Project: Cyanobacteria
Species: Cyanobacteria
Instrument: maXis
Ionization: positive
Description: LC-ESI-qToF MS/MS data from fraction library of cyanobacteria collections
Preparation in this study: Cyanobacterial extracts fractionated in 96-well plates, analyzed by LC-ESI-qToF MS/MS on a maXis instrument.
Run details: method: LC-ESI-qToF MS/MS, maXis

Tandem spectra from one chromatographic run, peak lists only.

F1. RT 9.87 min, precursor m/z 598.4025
598.394 = 100
430.915 = 8
595.922 = 8
596.417 = 7
595.399 = 7
596.366 = 7
362.926 = 6
595.475 = 6
226.954 = 5
242.072 = 5
313.318 = 4
542.490 = 4
298.167 = 4
563.353 = 4
312.306 = 3
580.521 = 3
587.370 = 3
587.903 = 3

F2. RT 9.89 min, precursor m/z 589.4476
589.444 = 100
311.294 = 58
587.431 = 9
586.471 = 5
320.866 = 4
443.366 = 4
333.207 = 3
586.406 = 3
161.115 = 3
463.147 = 3
494.584 = 3
312.297 = 3
329.168 = 3
587.887 = 3
456.843 = 3
524.811 = 3
263.125 = 3
587.414 = 3

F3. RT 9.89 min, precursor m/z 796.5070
796.501 = 100
581.360 = 22
607.379 = 17
794.517 = 14
793.509 = 11
216.905 = 6
215.124 = 5
184.116 = 5
471.295 = 5
318.864 = 5
534.680 = 5
215.085 = 5
226.953 = 5
385.882 = 5
272.897 = 4
367.145 = 4
736.497 = 4
430.905 = 4

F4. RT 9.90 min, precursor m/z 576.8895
576.884 = 100
574.446 = 35
573.453 = 32
226.951 = 22
573.413 = 21
439.771 = 19
565.888 = 18
573.889 = 16
278.179 = 15
303.228 = 15
210.123 = 15
227.007 = 15
320.191 = 15
244.957 = 14
566.390 = 14
90.982 = 14
123.116 = 14
155.066 = 14

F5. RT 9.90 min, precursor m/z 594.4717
311.293 = 100
312.297 = 25
313.293 = 14
591.440 = 13
388.847 = 10
587.409 = 9
592.405 = 8
239.068 = 8
286.133 = 8
313.686 = 8
507.378 = 8
135.120 = 7
283.255 = 7
545.210 = 7
252.886 = 7
445.209 = 7
569.070 = 7
553.441 = 6

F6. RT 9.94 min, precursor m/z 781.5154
567.310 = 100
568.311 = 60
357.150 = 48
511.251 = 35
387.140 = 31
639.372 = 29
495.291 = 27
226.955 = 26
243.089 = 26
315.104 = 25
764.501 = 21
306.903 = 20
141.062 = 20
665.393 = 20
620.440 = 19
429.174 = 19
156.111 = 18
763.480 = 18

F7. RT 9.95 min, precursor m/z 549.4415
311.293 = 100
312.294 = 23
518.348 = 11
275.199 = 9
312.886 = 6
133.096 = 6
221.149 = 6
258.192 = 6
250.259 = 6
533.529 = 6
239.236 = 6
466.738 = 6
304.973 = 6
195.809 = 5
323.261 = 5
283.171 = 5
149.934 = 5
262.248 = 5

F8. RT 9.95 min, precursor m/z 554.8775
554.872 = 100
553.376 = 31
226.956 = 29
551.898 = 19
502.341 = 15
417.732 = 14
312.301 = 14
158.962 = 13
299.265 = 13
533.496 = 13
552.409 = 12
321.863 = 12
385.365 = 12
113.069 = 12
275.120 = 12
438.344 = 12
552.860 = 12
537.586 = 11

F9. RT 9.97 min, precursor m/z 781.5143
781.507 = 100
567.313 = 18
315.108 = 10
495.293 = 10
568.315 = 8
357.153 = 8
226.951 = 7
763.515 = 6
610.357 = 6
779.507 = 5
442.860 = 4
779.517 = 4
639.367 = 3
496.285 = 3
763.476 = 3
642.369 = 3
385.135 = 3
609.352 = 3

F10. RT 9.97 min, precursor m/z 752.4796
752.474 = 100
537.337 = 13
563.356 = 10
750.508 = 6
263.257 = 6
715.401 = 6
626.393 = 5
142.943 = 5
507.288 = 5
287.187 = 5
748.513 = 5
615.428 = 5
164.916 = 5
288.146 = 5
422.170 = 5
748.602 = 5
226.952 = 4
477.267 = 4

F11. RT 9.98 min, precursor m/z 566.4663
311.291 = 100
226.949 = 64
430.920 = 55
312.296 = 48
158.964 = 39
549.422 = 35
169.106 = 30
564.378 = 29
363.933 = 28
564.468 = 27
232.139 = 26
496.426 = 26
478.542 = 25
391.339 = 24
467.529 = 24
287.140 = 23
532.385 = 23
291.194 = 22

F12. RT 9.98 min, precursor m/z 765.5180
765.508 = 100
226.952 = 22
495.290 = 22
763.484 = 21
511.279 = 15
311.263 = 14
263.122 = 12
497.293 = 10
252.879 = 10
369.165 = 10
217.088 = 10
201.071 = 9
311.307 = 9
497.948 = 9
113.131 = 9
722.777 = 9
737.724 = 8
270.852 = 8
